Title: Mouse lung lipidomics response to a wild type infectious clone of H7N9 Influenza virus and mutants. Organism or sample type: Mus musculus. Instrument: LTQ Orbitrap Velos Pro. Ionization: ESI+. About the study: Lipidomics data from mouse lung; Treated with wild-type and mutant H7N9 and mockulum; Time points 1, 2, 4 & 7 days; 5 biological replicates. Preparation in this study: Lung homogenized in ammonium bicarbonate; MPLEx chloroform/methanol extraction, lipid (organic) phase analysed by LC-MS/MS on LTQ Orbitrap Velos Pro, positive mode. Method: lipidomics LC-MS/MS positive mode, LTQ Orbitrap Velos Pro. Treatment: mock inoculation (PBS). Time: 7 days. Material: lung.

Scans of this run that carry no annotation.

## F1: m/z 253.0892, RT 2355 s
strong (>30%): 235.1682 211.0068 195.0029 59.0857
medium (5-30%): 217.1660 209.1499 207.2506 197.2131 192.9965 169.0344

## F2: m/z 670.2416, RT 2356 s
strong (>30%): 593.1764 445.1142 371.1111 355.0815
medium (5-30%): 607.1719 592.5615 577.1581 429.2029 223.0537
weak (<5%): 206.9534

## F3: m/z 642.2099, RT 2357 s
strong (>30%): 355.0702 237.0793
medium (5-30%): 429.0873 359.0287 341.0192 299.0618 285.0100 281.0515 223.0636 149.0448

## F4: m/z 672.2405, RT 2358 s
strong (>30%): 595.1324 447.1388 373.0747 357.0360 355.0006
medium (5-30%): 609.1681 372.0532 371.0686 356.0526 222.9909

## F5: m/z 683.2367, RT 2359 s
strong (>30%): 665.6578 664.8387 638.3633
medium (5-30%): 637.7084 625.6985 624.5580 620.5538 619.5952 578.0242 498.4206

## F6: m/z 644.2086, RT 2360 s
strong (>30%): 595.0866
medium (5-30%): 609.1946 447.1509 373.0901 372.0871 371.0970 357.0596 356.0613 355.0613 223.0037

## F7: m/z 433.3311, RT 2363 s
strong (>30%): 289.0600 275.0619 141.0247 127.0491
medium (5-30%): 320.8754 307.1230 293.1253 148.9129 99.0721 85.1223

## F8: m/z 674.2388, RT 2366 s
strong (>30%): 597.1674 375.0832 373.0862 359.0637 357.0883
medium (5-30%): 611.2715 449.2078 374.0489 358.1339 356.1768

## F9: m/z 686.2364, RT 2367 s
strong (>30%): 431.0678 430.0957 429.0441
medium (5-30%): 668.4874 641.2880 521.2076 357.1147 356.1920 355.1437 343.1085

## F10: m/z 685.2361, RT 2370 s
strong (>30%): 430.0957 429.0946 356.0785
medium (5-30%): 649.5572 580.2449 506.1720 449.3282 355.0810 342.0212 341.0984

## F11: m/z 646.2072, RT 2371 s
strong (>30%): 597.1660
medium (5-30%): 611.1830 596.2539 449.1107 447.1150 375.1082 374.0676 373.1054 359.0179 357.0344

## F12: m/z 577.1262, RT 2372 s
strong (>30%): 560.4644 559.4786 558.8183 355.0687 265.2292 220.9510
medium (5-30%): 519.3728 415.0432 341.1566 281.0699

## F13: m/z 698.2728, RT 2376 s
strong (>30%): 681.3665 680.4652 662.5729 653.4701 600.5677 513.5844 480.2565 369.0496 364.3040 335.2589

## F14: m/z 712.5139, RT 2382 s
strong (>30%): 695.5085 694.5150 667.5493 631.5583 614.5839
medium (5-30%): 649.6437 625.4873 613.7029 532.2708 457.4467

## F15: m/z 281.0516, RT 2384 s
strong (>30%): 263.1976
medium (5-30%): 264.1522 245.2879 239.2953 235.2979 221.1119 123.1417
weak (<5%): 141.1224 111.1149 105.0499

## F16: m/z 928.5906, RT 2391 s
strong (>30%): 623.5914
medium (5-30%): 928.5839 286.9783
weak (<5%): 883.6909 664.5713 288.0261

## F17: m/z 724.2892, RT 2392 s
strong (>30%): 706.5902 705.7351 679.4800 665.5322 661.4574 626.5454 539.4788 365.2615 364.3730 361.3198

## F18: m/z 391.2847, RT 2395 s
strong (>30%): 279.1699 148.9819 113.0919
medium (5-30%): 373.3621 261.0196 166.9885
weak (<5%): 280.0902

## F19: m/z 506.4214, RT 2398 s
strong (>30%): 461.3603
medium (5-30%): 490.1245 489.3431 488.4870 443.4144 419.2887 155.0403
weak (<5%): 497.5573 447.2855 430.3984

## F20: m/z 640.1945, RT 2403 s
strong (>30%): 622.5165 595.1870 577.4896 455.3856 297.0430 281.0261
medium (5-30%): 621.5408 583.3512 373.1106 355.0331

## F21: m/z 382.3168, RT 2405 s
strong (>30%): 175.0254 103.0709
medium (5-30%): 365.2665 364.3082 337.2334
weak (<5%): 346.2556 323.1509 322.1349 319.1981 294.2138

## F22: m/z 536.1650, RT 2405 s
strong (>30%): 415.0370 299.0622 281.0515 149.0450
medium (5-30%): 359.0289 344.9766 341.0184 223.0636 221.0845 167.0556

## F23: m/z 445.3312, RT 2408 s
strong (>30%): 429.0499 307.1193
medium (5-30%): 340.9711 305.0978 289.0411 287.0649 141.0337 139.0381
weak (<5%): 427.3655 99.1217

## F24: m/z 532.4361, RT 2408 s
strong (>30%): 375.1725 100.1123
medium (5-30%): 514.5841 431.2348 366.1539 337.0107 248.9718 100.8953

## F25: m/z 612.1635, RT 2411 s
strong (>30%): 594.9744 357.0475 355.0508 297.0196 281.0243
medium (5-30%): 373.1013 371.1368 356.0984 298.9498
weak (<5%): 579.2012

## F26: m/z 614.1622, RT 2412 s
strong (>30%): 596.9501
medium (5-30%): 595.7288 551.4952 357.0577 301.0469 298.9970 298.1092 297.1114 283.0382 280.9789

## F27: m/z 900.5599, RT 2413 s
strong (>30%): 882.6588 813.5532 739.4956
medium (5-30%): 864.8417 855.7100 841.4834 814.4459 715.6945 708.4408 616.3231

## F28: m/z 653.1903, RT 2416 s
strong (>30%): 636.5714 635.4608 634.7852 607.7085 597.4761 447.2450 391.1833
medium (5-30%): 593.4779 468.3439 342.3375

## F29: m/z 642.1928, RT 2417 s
strong (>30%): 596.9203 593.1697 371.1984 355.0927 299.0333 297.1539 283.0291 282.0023 281.0708
medium (5-30%): 298.0727

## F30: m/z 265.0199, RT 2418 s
strong (>30%): 247.2758
medium (5-30%): 246.2060 229.1892 223.1305 205.2158 193.1135 163.2115 149.0401 137.1182 123.1335

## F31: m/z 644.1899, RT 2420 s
strong (>30%): 626.4698 625.7038 599.2468 598.2875 595.0523 373.0871 357.2131 301.0368 299.1201 283.0901

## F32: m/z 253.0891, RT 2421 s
strong (>30%): 235.1955 211.0135 195.0139 59.0910
medium (5-30%): 217.1815 211.7770 207.2489 197.1899 193.0724 169.0793

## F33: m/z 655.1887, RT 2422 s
strong (>30%): 638.3571 637.6310 592.5093 550.3022 490.1057 416.1521 341.3313
medium (5-30%): 610.5677 599.2354 504.1175

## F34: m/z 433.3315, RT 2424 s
strong (>30%): 289.1502 275.1018 141.0763 127.0730
medium (5-30%): 320.9712 307.1715 293.1272 149.0040 99.0692 85.1125

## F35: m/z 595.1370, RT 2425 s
strong (>30%): 184.0734 104.1070
medium (5-30%): 304.3452 259.2352 230.9532
weak (<5%): 456.3156 434.8753 312.8816 93.9188

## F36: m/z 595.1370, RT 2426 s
strong (>30%): 577.4608 576.5015 184.0475
medium (5-30%): 578.3228 550.5151 549.6512 537.5132 536.6122 355.1751 297.1430

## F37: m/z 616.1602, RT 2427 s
strong (>30%): 599.1469 598.4448 299.0470
medium (5-30%): 607.5127 597.4197 356.9879 301.0777 300.0796 298.1569 282.9898

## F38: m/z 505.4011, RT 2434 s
strong (>30%): 489.1250 488.3490 487.4482 460.3231 282.9753
medium (5-30%): 461.2962 459.5429 445.2793 417.1255 282.1201

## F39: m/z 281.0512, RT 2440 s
strong (>30%): 263.1965 221.1612
medium (5-30%): 253.2653 245.1936 235.1461 223.1601 206.8675 135.0642 123.0565
weak (<5%): 151.0203

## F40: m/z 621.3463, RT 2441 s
strong (>30%): 415.1838
medium (5-30%): 565.3037 509.2375 416.0753 337.1694 239.0479 229.0441 225.0117 161.0501
weak (<5%): 281.1945

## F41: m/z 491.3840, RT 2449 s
strong (>30%): 446.3370
medium (5-30%): 473.2978 445.3925 431.3386 403.0240
weak (<5%): 474.3046 449.1950 447.5117 433.3557 401.0440

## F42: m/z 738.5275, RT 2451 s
strong (>30%): 721.5244 720.5258 693.4818 675.5846 657.6305 597.4520 566.5728
medium (5-30%): 695.6758 639.5437 459.4626

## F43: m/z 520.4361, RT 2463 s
strong (>30%): 504.1603 503.4524 502.3776 475.2368
medium (5-30%): 478.4919 457.3652 430.2368 429.2232 390.3188 282.1177

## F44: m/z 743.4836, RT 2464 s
strong (>30%): 571.5406 549.5346 194.9690
medium (5-30%): 589.5245
weak (<5%): 725.4681 645.6818 550.4700 487.4260 413.3127

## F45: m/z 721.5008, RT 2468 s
strong (>30%): 184.0733
medium (5-30%): 713.3016 707.6875 673.0682 580.6733 344.3469 325.1474 185.0776 125.9383 100.1124

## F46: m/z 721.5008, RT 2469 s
strong (>30%): 703.5366 578.5828 536.4158 183.9842
medium (5-30%): 704.4467 676.3435 661.5757 623.7509 622.4034 531.8123

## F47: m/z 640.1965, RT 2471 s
strong (>30%): 595.1700 355.0378 298.9695 297.0260 281.0205
medium (5-30%): 622.3776 594.4515 372.9748 371.1207
weak (<5%): 576.7206

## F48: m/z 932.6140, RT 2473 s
strong (>30%): 672.5237 627.6732 626.7101
medium (5-30%): 914.6005 878.6678 872.8033 870.5162 671.5363 649.4692 283.0879

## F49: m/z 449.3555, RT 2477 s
strong (>30%): 309.2815 308.1953 307.2084 291.2166 290.1455 142.0852 141.0570
medium (5-30%): 431.4620 288.9373 143.1798

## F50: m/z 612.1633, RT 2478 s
strong (>30%): 355.0701 299.0618 281.0513 223.0636
medium (5-30%): 357.0690 297.0830 285.0099 225.0432
weak (<5%): 415.0330 356.0710

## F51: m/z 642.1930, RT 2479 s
strong (>30%): 597.3134 596.6443 357.1818 355.1001 299.0565 298.1642 297.1057 283.0973 281.1474 195.0658

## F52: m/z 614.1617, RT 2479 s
strong (>30%): 597.1659 596.4537 299.0196 297.0160 282.9902 281.0381
medium (5-30%): 373.0771 357.1635 298.0665 282.0432

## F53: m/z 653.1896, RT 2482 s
strong (>30%): 635.7130 635.0225 608.5106 607.6212 595.4917 590.6462 589.7004 572.5167 447.3246
medium (5-30%): 593.2882

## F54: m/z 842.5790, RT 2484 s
strong (>30%): 657.6453 625.5471
medium (5-30%): 824.6631 624.5948 623.5154
weak (<5%): 782.4861 656.7682 655.5369 626.3638 549.6017

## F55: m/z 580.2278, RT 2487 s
strong (>30%): 562.4065 535.3105 445.1768 371.0398
medium (5-30%): 564.1670 563.3737 517.4403 499.3517 482.5021 355.1681

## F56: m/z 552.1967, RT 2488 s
strong (>30%): 445.0766 371.0227
medium (5-30%): 535.2618 534.5063 507.5396 240.2101 239.1674 238.1311 237.2266 221.1616

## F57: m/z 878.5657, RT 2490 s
strong (>30%): 860.5289 815.7534 791.5267 693.6349 287.0210
medium (5-30%): 861.5900 844.5641 842.5704 820.5673 671.4995

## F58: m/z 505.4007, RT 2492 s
strong (>30%): 489.2629 487.4116 460.3314 417.1165 282.9527 281.9770 281.0930
medium (5-30%): 488.3285 459.5380 447.3702

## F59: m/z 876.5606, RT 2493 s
strong (>30%): 858.6466 789.5580 765.5084 691.6547 616.5682
medium (5-30%): 859.7750 818.1742 740.7213 632.5143 577.6495

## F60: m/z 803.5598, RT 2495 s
strong (>30%): 220.1775 219.1743 184.0732
medium (5-30%): 761.4653 559.6697 355.8667 276.3260 221.1803 185.0744 105.8702

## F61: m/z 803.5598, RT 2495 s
strong (>30%): 786.5532 220.0850 219.0931
medium (5-30%): 785.7267 730.5114 729.6991 221.0838 203.0566
weak (<5%): 618.4463 204.0746

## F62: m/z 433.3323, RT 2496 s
strong (>30%): 289.1250 275.1515 148.9525 141.0637 127.0783
medium (5-30%): 322.9372 320.9147 307.1601 293.1389 99.0975

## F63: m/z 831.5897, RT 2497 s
strong (>30%): 220.1778 219.1745
medium (5-30%): 623.4881 221.1807 184.0729
weak (<5%): 708.6534 680.6898 562.5906 368.7051 244.1030

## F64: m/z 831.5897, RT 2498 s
strong (>30%): 220.1084 219.1571
medium (5-30%): 813.8402 786.6652 771.5088 646.6118 221.0503 203.1665
weak (<5%): 812.8086 743.6473

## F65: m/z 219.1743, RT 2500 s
strong (>30%): 203.1341 201.1590 177.2119 163.1864 159.0005 145.1644
medium (5-30%): 202.1437 178.0002 175.1985 135.1330

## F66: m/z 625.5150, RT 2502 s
strong (>30%): 339.2325
medium (5-30%): 625.5153 520.0709 314.2409 313.2507 269.2394
weak (<5%): 607.4651 518.8317 315.2327 203.1700

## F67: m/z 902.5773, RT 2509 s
strong (>30%): 842.5278 287.0074
medium (5-30%): 885.6787 884.6173 815.5862 765.7180 470.4606 469.4466 456.4859 455.3043

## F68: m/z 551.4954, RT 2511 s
strong (>30%): 533.4232 469.4337 240.2574 239.2346 238.1803 237.1971
medium (5-30%): 534.3907 506.5574 241.2236 135.0775

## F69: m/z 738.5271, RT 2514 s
strong (>30%): 721.4901 720.5533 693.5126 678.7456 675.5156 639.4891 597.5173 566.5583 565.2936 553.4777

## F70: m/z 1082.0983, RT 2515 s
strong (>30%): 1064.9999 601.0656
medium (5-30%): 1063.4967 573.0884
weak (<5%): 1065.6532 1045.8820 997.5028 896.8816

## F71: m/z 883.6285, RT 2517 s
strong (>30%): 623.5032 282.9644
medium (5-30%): 865.6932 842.5548 823.4979 796.6102 665.4890 622.6381 621.6000 601.6212

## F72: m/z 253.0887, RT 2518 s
strong (>30%): 235.1956 210.9995 195.0219
medium (5-30%): 217.2420 207.1550 197.0829 193.1603 169.0439 165.0584 123.1497

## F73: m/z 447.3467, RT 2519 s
strong (>30%): 307.1613 289.0987 141.0350
medium (5-30%): 148.9606 99.0757 85.0835
weak (<5%): 166.9976

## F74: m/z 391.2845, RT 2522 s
strong (>30%): 279.1088 149.0001 113.0924
medium (5-30%): 373.3851 261.0087 166.9697 71.1009
weak (<5%): 346.2982 280.1326

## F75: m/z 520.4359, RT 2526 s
strong (>30%): 503.5264 502.4744 475.3292 457.2935
medium (5-30%): 447.4797 419.3205 390.4072 367.4519 189.0960 139.1254

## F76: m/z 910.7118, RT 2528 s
strong (>30%): 892.8486 725.6832 650.6025 648.4751 282.9709
medium (5-30%): 893.7236 851.6902 825.5823 765.5170 714.1830

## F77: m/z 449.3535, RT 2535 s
strong (>30%): 309.1620 308.1459 291.1124 290.1096 289.0747 142.0680 141.0611 85.0939
medium (5-30%): 143.0579 86.1061

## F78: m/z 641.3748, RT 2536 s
strong (>30%): 194.9536
medium (5-30%): 623.5844 469.4430 456.4669
weak (<5%): 624.3947 596.3943 581.3438 578.6063 577.6210 543.6071

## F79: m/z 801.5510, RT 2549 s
strong (>30%): 784.3503 219.1299
medium (5-30%): 728.4749 203.0562
weak (<5%): 782.8333 727.8065 672.4875 616.6370 560.1957

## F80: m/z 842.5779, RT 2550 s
strong (>30%): 657.6123
medium (5-30%): 824.6698 671.6040 656.6407 655.7681 625.6699 549.5016
weak (<5%): 825.7094 624.6655 622.4700

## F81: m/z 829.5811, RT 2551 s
strong (>30%): 811.4081 219.0522
medium (5-30%): 784.5664 770.5519 742.5039 644.6871 525.3081 524.6840 363.2072 203.1017

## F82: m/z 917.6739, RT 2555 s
strong (>30%): 471.3135 470.3073 469.3950
weak (<5%): 899.4163 869.4731 832.6202 629.6996

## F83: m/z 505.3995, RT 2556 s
strong (>30%): 487.4117 460.4001
medium (5-30%): 489.3269 488.2391 486.7014 459.7717 283.1102 282.0956 281.1879 223.1595

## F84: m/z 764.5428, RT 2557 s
strong (>30%): 198.9743 184.0734
medium (5-30%): 623.5100 499.1199 447.3437 348.7398 266.2853 261.2739 185.0775
weak (<5%): 130.8425

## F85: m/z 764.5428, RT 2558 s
strong (>30%): 746.6693 623.5001 579.5618 198.9053
medium (5-30%): 719.5076 701.7688 691.5892 621.5846 509.3121 184.0143

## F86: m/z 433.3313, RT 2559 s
strong (>30%): 320.9096 289.0332 275.0271 141.0475 127.0522
medium (5-30%): 322.8696 307.1038 293.1247 148.9235 85.0938

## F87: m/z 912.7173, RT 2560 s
strong (>30%): 895.6731 894.6464 853.4807 849.6371 792.6908 791.4755 727.6691 652.7797 649.6879
medium (5-30%): 764.7943

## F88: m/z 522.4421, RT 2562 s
strong (>30%): 505.3001 504.3353 477.4552 459.2923
medium (5-30%): 487.3870 476.6702 464.3345 462.1669 447.4144 171.1010

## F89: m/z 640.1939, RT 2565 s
strong (>30%): 355.0697 299.0618 281.0513 223.0636
medium (5-30%): 371.1040 297.0822 225.0430
weak (<5%): 584.2694 455.3348 285.0095

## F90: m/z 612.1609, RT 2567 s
strong (>30%): 357.0679 355.0703 299.0622 287.0074 285.0098 281.0516 225.0431 223.0642 221.0847 149.0450

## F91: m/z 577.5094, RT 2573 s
strong (>30%): 559.5981 521.5968 321.2419 320.2759 319.3084 265.2538 264.2004 263.1967 241.2412 240.2128

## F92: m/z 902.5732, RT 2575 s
strong (>30%): 884.4355 844.9637 842.4215 817.5984 815.6140 791.5857 470.4524 456.4177 455.4225 286.9631

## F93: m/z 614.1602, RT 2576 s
strong (>30%): 597.0848
medium (5-30%): 373.0922 357.1004 355.0541 301.0078 299.0670 297.0667 283.0238 282.1580 281.0206

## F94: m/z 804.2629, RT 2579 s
strong (>30%): 741.1165 503.0434 445.0857 429.0512 371.0966 355.0300 280.9840
medium (5-30%): 519.0641 340.9781 297.0347

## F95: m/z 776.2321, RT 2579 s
strong (>30%): 741.2462 503.1438 445.1268 429.1118 371.0950
medium (5-30%): 740.4506 519.1129 389.0521 355.0697 281.0521

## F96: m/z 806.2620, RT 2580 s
strong (>30%): 743.2271 742.5211 505.1269 504.1225 503.1752 447.1257 431.1053 373.1625 371.0633 281.0540

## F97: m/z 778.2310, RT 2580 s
strong (>30%): 743.0859 505.1012
medium (5-30%): 503.0956 447.0907 445.1316 431.1435 429.1167 373.1490 371.1025 281.0280

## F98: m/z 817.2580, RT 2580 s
strong (>30%): 601.5363 600.5505
medium (5-30%): 633.6574 599.5155
weak (<5%): 799.7360 772.4149

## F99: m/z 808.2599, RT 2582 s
strong (>30%): 745.2561 623.6365 507.1766 506.1573 505.1228 447.2113 431.1585 373.1864 357.1119 283.0764

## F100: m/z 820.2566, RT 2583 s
strong (>30%): 647.5717 625.5258
medium (5-30%): 760.3846 648.5361 635.6486 602.6580 601.6407 600.2993 575.5244 195.0341
